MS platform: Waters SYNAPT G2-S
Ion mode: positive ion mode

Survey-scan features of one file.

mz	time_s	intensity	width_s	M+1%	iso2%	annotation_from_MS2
130.066	161	3.7e4	17	-	-
177.128	161	1.4e4	13	-	-
411.200	161	8.4e3	20	-	-
236.173	161	6.9e3	20	-	-
253.180	161	6.7e3	20	-	-
121.029	166	1.8e6	12	-	-
232.986	166	4.4e4	16	-	-
153.055	166	1.4e4	37	-	-
151.076	166	8.3e3	16	-	-
193.086	166	7.1e3	16	-	-
344.207	169	4.3e4	20	16	-
397.111	169	2.4e4	17	-	-
429.211	169	1.3e4	29	-	-
221.079	169	1.2e4	12	-	-
207.100	169	8.0e3	49	-	-
167.071	169	8.0e3	29	-	-
279.132	173	6.7e5	12	-	-
257.150	173	3.4e5	12	-	-
305.111	173	8.6e4	20	-	-
399.126	173	5.8e4	16	-	-
130.051	173	3.4e4	16	-	-
316.212	173	2.4e4	20	-	-
223.095	173	2.3e4	20	12	-
427.194	173	2.0e4	16	-	-
239.089	173	1.9e4	16	-	-
147.078	173	1.7e4	16	-	-
262.105	173	1.4e4	20	-	-
294.170	173	1.4e4	16	-	-
129.067	173	1.4e4	16	-	-
307.116	173	1.0e4	24	-	-
137.060	173	9.8e3	16	-	-
281.137	173	8.4e3	24	-	-
407.094	173	8.3e3	32	-	-
175.148	173	8.2e3	12	-	-
227.126	173	8.2e3	16	-	-
471.220	173	7.3e3	16	-	-
111.081	173	6.8e3	20	-	-
451.193	178	2.4e4	17	24	-
427.158	178	1.1e4	41	-	-
120.082	178	1.1e4	17	-	-
217.159	178	9.5e3	20	-	-
209.080	178	7.9e3	17	-	-
230.080	178	7.0e3	12	-	-
453.209	178	5.4e3	36	26	-
467.153	178	5.0e3	24	-	-
304.155	181	1.1e4	20	-	-
469.170	181	8.1e3	22	19	-
399.165	181	6.5e3	17	-	-
421.147	181	6.3e3	41	-	-
265.105	181	6.1e3	46	-	-
229.119	181	5.8e3	25	-	-
323.157	181	5.6e3	20	-	-
272.186	186	1.9e5	20	14	-
191.071	186	9.3e4	22	-	-
330.228	186	4.8e4	17	17	-
213.113	186	1.9e4	29	-	-
463.158	186	1.8e4	29	24	-
291.132	186	1.5e4	29	-	-
163.076	186	8.7e3	17	-	-
260.090	186	7.5e3	22	-	-
269.150	186	5.2e3	29	-	-
287.125	186	4.9e3	24	-	-
284.186	190	1.8e5	17	15	-
449.178	190	2.5e4	17	24	-
225.111	190	1.5e4	29	-	-
235.058	190	1.4e4	17	-	-
327.105	190	1.2e4	24	-	-
369.152	190	1.1e4	25	-	-
337.162	190	4.4e3	25	-	-
385.147	195	1.1e5	15	14	-
209.116	195	1.6e4	15	-	-
473.199	195	1.4e4	15	22	-
387.161	195	8.0e3	15	16	-
287.147	195	7.5e3	24	-	-
401.115	195	6.5e3	20	-	-
295.094	195	4.8e3	15	-	-
345.152	198	5.6e4	17	-	-
346.223	198	3.6e4	12	19	-
277.106	198	4.7e3	20	-	-
332.243	202	4.3e4	20	-	-
221.079	202	3.4e4	12	-	-
411.199	202	3.0e4	12	-	-
181.086	202	1.3e4	20	-	-
239.126	202	1.1e4	29	-	-
237.044	202	1.0e4	15	-	-
423.126	202	9.7e3	15	20	-
135.081	202	7.2e3	20	-	-
235.169	202	7.2e3	15	-	-
469.178	202	6.3e3	29	29	-
135.045	202	6.3e3	32	-	-
455.225	202	6.0e3	25	-	-
243.062	202	4.8e3	20	-	-
429.186	202	4.6e3	25	34	73
269.136	202	4.4e3	25	-	-
342.228	206	1.3e5	29	-	-
462.234	206	2.2e4	17	20	-
367.136	206	1.0e4	17	-	-
316.213	206	4.4e3	17	-	-
170.061	210	8.5e5	12	-	-
115.055	210	3.0e4	17	-	-
302.197	210	2.1e4	20	-	-
225.111	210	1.2e4	17	-	-
359.132	210	1.1e4	17	-	-
358.223	210	8.3e3	29	-	-
349.090	210	7.5e3	25	-	-
365.121	210	6.6e3	17	-	-
471.220	210	5.2e3	25	19	-
309.168	210	4.4e3	17	-	-
483.147	215	8.6e4	17	19	4
267.122	215	2.2e4	17	16	-
307.116	215	1.2e4	17	-	-
383.132	218	1.4e5	17	14	-
130.066	218	3.2e4	17	-	-
207.101	218	1.3e4	17	10	-
131.050	223	6.9e4	20	-	-
449.142	223	1.6e4	12	-	-
295.188	223	6.5e3	24	-	-
497.126	223	5.5e3	15	-	-
118.066	223	4.4e3	15	-	-
425.178	227	2.7e4	17	23	-
121.029	227	1.5e4	17	-	-
425.144	227	8.9e3	17	25	9
481.132	227	8.8e3	25	28	-
191.143	227	6.6e3	20	-	-
407.131	227	5.9e3	69	24	-
173.133	227	5.5e3	25	-	-
176.986	230	1.9e4	17	-	-
237.956	230	1.4e4	12	-	-
251.126	230	1.1e4	15	15	-
185.116	230	5.7e3	15	-	-
326.197	230	5.0e3	12	-	-
471.183	235	1.1e4	17	-	-
399.162	235	5.7e3	29	-	-
351.141	235	4.9e3	20	-	-
274.201	239	3.6e4	20	-	-
451.193	239	2.0e4	17	22	-
265.105	239	1.3e4	24	15	-
333.131	239	9.2e3	34	-	-
454.207	239	7.4e3	24	-	-
328.212	243	2.8e4	17	-	-
409.146	243	9.0e3	17	25	-
139.007	243	7.8e3	29	-	-
431.132	243	7.5e3	24	-	-
397.147	243	4.7e3	20	-	-
457.204	243	4.5e3	20	-	-
306.136	247	1.7e4	24	-	-
473.199	247	9.8e3	17	-	-
285.185	247	9.8e3	20	-	-
400.082	247	6.0e3	20	-	-
353.160	247	5.5e3	25	-	-
479.188	247	4.7e3	24	-	-
293.147	252	1.6e6	12	12	1
369.152	252	9.2e5	12	14	3	C16H26NaO8+
271.165	252	4.8e5	12	12	-
130.051	252	8.7e4	12	-	-
254.139	252	5.8e4	12	-	-
715.312	252	5.0e4	32	-	-
311.149	252	4.7e4	12	16	-
147.077	252	4.5e4	12	-	-
129.067	252	4.3e4	16	-	-
125.097	252	4.0e4	16	-	-
391.134	252	2.1e4	29	15	-
253.155	252	1.5e4	12	-	-
276.121	252	1.4e4	12	-	-
265.144	252	1.3e4	17	-	-
107.086	252	1.1e4	12	-	-
505.240	252	9.9e3	16	-	-
185.024	252	7.0e3	16	-	-
429.173	255	2.7e5	20	17	3	C18H30NaO10+
315.129	255	1.7e4	12	-	-
355.173	255	1.5e4	24	15	-
253.142	255	1.2e4	29	12	-
176.071	255	1.0e4	12	-	-
267.121	255	9.1e3	25	-	-
265.123	255	9.0e3	12	-	-
223.073	255	7.9e3	20	-	-
149.133	255	7.2e3	20	-	-
354.228	255	6.6e3	25	-	-
451.156	255	5.3e3	20	21	-
280.087	255	5.3e3	12	-	-
286.201	259	1.4e4	29	-	-
449.141	259	5.3e3	34	-	-
328.212	264	3.7e4	17	16	-
193.063	264	3.6e4	17	-	-
385.121	264	2.9e4	45	-	-
193.121	264	2.1e4	17	-	-
135.118	264	1.8e4	17	-	-
184.057	264	1.6e4	41	-	-
275.127	264	1.4e4	17	-	-
153.128	264	1.2e4	32	-	-
247.133	264	9.4e3	25	-	-
431.122	264	7.2e3	45	-	-
445.146	264	6.5e3	37	-	-
281.078	264	5.9e3	20	-	-
294.141	264	5.6e3	17	-	-
231.138	264	4.9e3	29	-	-
301.162	264	4.7e3	20	-	-
172.976	264	4.3e3	17	-	-
379.100	267	5.7e3	25	-	-
239.140	267	4.7e3	21	-	-
330.228	272	1.4e5	13	-	-
235.133	272	5.6e3	29	-	-
411.162	272	5.1e3	17	-	-
291.120	276	6.2e3	20	-	-
452.192	280	1.3e4	12	-	-	C22H30NO9+
413.141	280	9.9e3	28	-	-
193.121	280	5.3e3	15	-	-
457.204	280	4.9e3	28	-	-
249.074	284	2.5e4	12	-	-
121.065	284	6.4e3	12	-	-
385.147	284	6.3e3	20	17	-
537.230	284	5.7e3	15	-	-
286.202	287	2.4e6	12	14	-	C15H28NO4+
303.087	287	3.8e4	24	15	-
501.100	287	1.7e4	24	26	-
249.110	287	1.4e4	12	-	-
197.081	287	5.3e3	15	-	-
325.069	287	5.1e3	20	-	-
267.121	292	6.1e4	13	12	-
449.178	292	1.8e4	17	-	-
283.085	292	7.3e3	20	-	-
209.117	292	5.1e3	17	-	-
180.102	296	7.1e3	13	-	-
330.228	300	7.2e4	17	-	-
429.173	300	1.1e4	21	-	-
363.105	304	8.0e3	24	-	-
455.189	304	4.7e3	17	-	-
463.158	312	1.5e5	15	20	-	C21H28NaO10+
151.076	312	2.9e4	12	-	-
240.065	312	1.2e4	15	-	-
247.133	312	8.7e3	20	-	-
265.143	312	7.0e3	15	-	-
485.140	312	5.3e3	24	-	-
297.168	312	4.6e3	25	-	-
497.142	316	6.1e4	12	26	-
281.117	316	2.0e4	12	17	-
299.128	316	1.2e4	15	-	-
321.110	316	9.0e3	12	-	-
341.121	316	6.6e3	28	-	-
133.066	316	5.0e3	28	-	-
263.107	316	5.0e3	12	-	-
170.061	320	1.2e5	12	13	-
267.074	320	3.5e4	12	-	-
115.055	320	6.1e3	17	-	-
473.199	320	5.7e3	17	-	-
401.178	320	4.9e3	25	21	-
286.201	324	5.5e4	13	17	-
328.212	329	2.0e4	33	-	-
371.168	329	1.2e4	32	-	-
330.228	332	3.1e4	25	-	-
452.191	332	1.0e4	33	-	-
222.110	337	1.2e4	17	-	-
369.152	340	1.3e4	20	-	-
311.147	340	5.1e3	29	-	-
486.234	340	4.5e3	24	-	-
267.122	344	3.7e4	20	-	-
298.202	344	2.6e4	16	-	-
207.102	344	7.4e3	20	-	-
249.112	344	6.2e3	16	-	-
372.238	344	6.0e3	20	-	-
519.220	349	3.5e5	34	-	-	C25H36NaO10+
330.228	349	1.3e5	13	-	-
331.228	349	1.1e5	21	20	-
288.217	349	8.2e4	12	-	-
285.185	349	5.8e4	17	-	-
313.217	349	3.0e4	21	-	-
349.237	349	1.8e4	41	-	-
450.176	349	1.6e4	13	-	-
295.206	349	9.4e3	33	21	-
389.230	349	9.2e3	34	-	-
497.237	349	8.8e3	37	-	-
199.148	349	7.7e3	29	-	-
385.146	349	6.8e3	29	-	-
159.117	349	6.4e3	84	-	-
245.154	349	5.2e3	34	-	-
229.144	349	5.1e3	29	-	-
143.086	349	4.7e3	17	-	-
469.204	353	2.6e4	17	-	-
431.185	353	1.9e4	17	14	-
451.158	353	1.4e4	29	-	-
463.157	353	8.3e3	17	-	-
330.173	353	6.9e3	22	-	-
293.173	353	6.0e3	21	-	-
225.110	353	4.7e3	34	-	-
278.175	357	3.5e5	17	-	-
253.144	357	1.5e5	17	-	-
314.223	357	1.4e5	17	-	-
454.208	357	1.4e5	17	-	-
455.221	357	9.4e4	17	-	-
476.189	357	8.8e4	21	-	-
435.199	357	8.3e4	17	20	-
123.117	357	3.2e4	22	-	-
308.186	357	2.9e4	22	20	-
201.164	357	1.9e4	17	-	-
275.126	357	1.9e4	17	-	-
151.112	357	1.1e4	43	-	-
219.175	357	8.4e3	17	-	-
341.121	357	6.7e3	24	-	-
251.128	361	6.5e4	29	-	-
455.188	361	3.0e4	17	21	-
273.110	361	1.6e4	17	-	-
332.185	361	1.4e4	29	-	-
131.086	361	7.6e3	29	-	-
401.178	361	6.0e3	13	-	-
464.192	366	2.6e5	12	-	-	C23H30NO9+
565.262	366	2.0e5	21	25	5	C27H42NaO11+
282.112	366	2.3e4	21	-	-
563.246	366	2.1e4	21	-	-
347.222	366	2.1e4	29	-	-
507.259	366	2.0e4	21	-	-
525.269	366	1.5e4	38	-	-
489.248	366	1.4e4	24	-	-
478.171	366	1.1e4	16	-	-
329.212	366	9.8e3	29	-	-
139.112	366	7.6e3	41	-	-
581.231	366	7.6e3	38	-	-
255.211	366	7.3e3	16	-	-
145.065	366	7.1e3	21	-	-
283.206	366	5.6e3	33	-	-
587.243	366	5.2e3	33	-	-
263.127	366	4.3e3	21	-	-
457.204	370	3.7e5	12	18	4
475.247	370	2.5e4	24	26	-
223.170	370	1.9e4	12	-	-
450.177	370	1.6e4	29	-	-
374.254	370	1.6e4	21	-	-
291.119	370	1.5e4	21	-	-
527.245	370	1.2e4	17	-	-
205.159	370	1.2e4	12	-	-
399.201	370	8.8e3	17	-	-
479.186	370	8.5e3	26	-	-
351.141	370	8.2e3	21	-	-
449.177	370	7.1e3	34	-	-
217.032	370	5.9e3	21	-	-
472.157	370	5.8e3	21	-	-
187.149	370	5.6e3	17	-	-
281.137	370	5.3e3	29	-	-
379.210	370	4.9e3	24	-	-
189.090	370	4.5e3	29	-	-
310.202	373	3.1e6	29	16	-	C17H28NO4+
411.162	373	9.1e4	16	18	-
235.131	373	2.1e4	16	-	-
121.102	373	1.7e4	16	-	-
281.173	373	1.7e4	16	-	-
398.254	373	1.7e4	16	-	-
297.168	373	1.5e4	16	-	-
149.097	373	1.3e4	24	-	-
252.131	373	9.8e3	26	-	-
195.138	373	8.2e3	24	-	-
381.190	373	6.3e3	41	-	-
167.107	373	5.5e3	24	-	-
145.102	373	5.2e3	96	-	-
318.210	373	5.1e3	21	-	-
300.217	378	9.3e5	12	15	-
367.136	378	9.2e4	13	15	-
288.159	378	8.4e4	21	-	-	C17H22NO3+
241.144	378	4.7e4	12	-	-
271.206	378	3.6e4	17	-	-
505.240	378	3.5e4	24	27	-
253.195	378	3.4e4	21	-	-
435.199	378	1.7e4	26	-	-
310.141	378	1.5e4	26	-	-
490.264	378	1.5e4	17	30	-
237.110	378	1.5e4	26	-	-
465.247	378	1.1e4	24	-	-
203.070	378	8.8e3	33	-	-
289.217	378	7.5e3	24	-	-
133.102	378	7.1e3	38	-	-
409.147	378	6.2e3	33	-	-
191.106	378	6.0e3	33	-	-
427.193	378	5.7e3	33	-	-
115.055	378	5.6e3	21	-	-
383.168	378	5.4e3	21	-	-
233.116	378	4.9e3	17	-	-
535.250	378	4.7e3	74	-	-
201.055	382	5.5e4	17	-	-
199.022	382	1.6e4	26	-	-
354.228	382	1.3e4	24	-	-
327.144	382	1.1e4	22	-	-
165.091	382	7.6e3	22	-	-
123.117	382	7.3e3	17	-	-
389.121	382	7.1e3	17	-	-
397.147	382	5.3e3	33	-	-
327.177	382	5.1e3	26	-	-
356.243	387	2.3e5	13	18	-
413.178	387	8.0e4	17	19	-
287.200	387	7.7e4	17	-	-
344.243	387	2.1e4	24	-	-
293.136	387	1.2e4	34	-	-
349.199	387	1.1e4	12	-	-
237.147	387	1.0e4	17	-	-
549.266	387	9.1e3	29	32	-
269.190	387	8.4e3	29	-	-
451.158	387	7.5e3	29	-	-
353.157	387	6.7e3	26	-	-
265.141	387	6.5e3	12	-	-
577.335	387	6.4e3	38	-	-
397.183	387	5.7e3	26	-	-
335.184	387	5.0e3	29	-	-
412.284	390	2.9e4	17	28	-
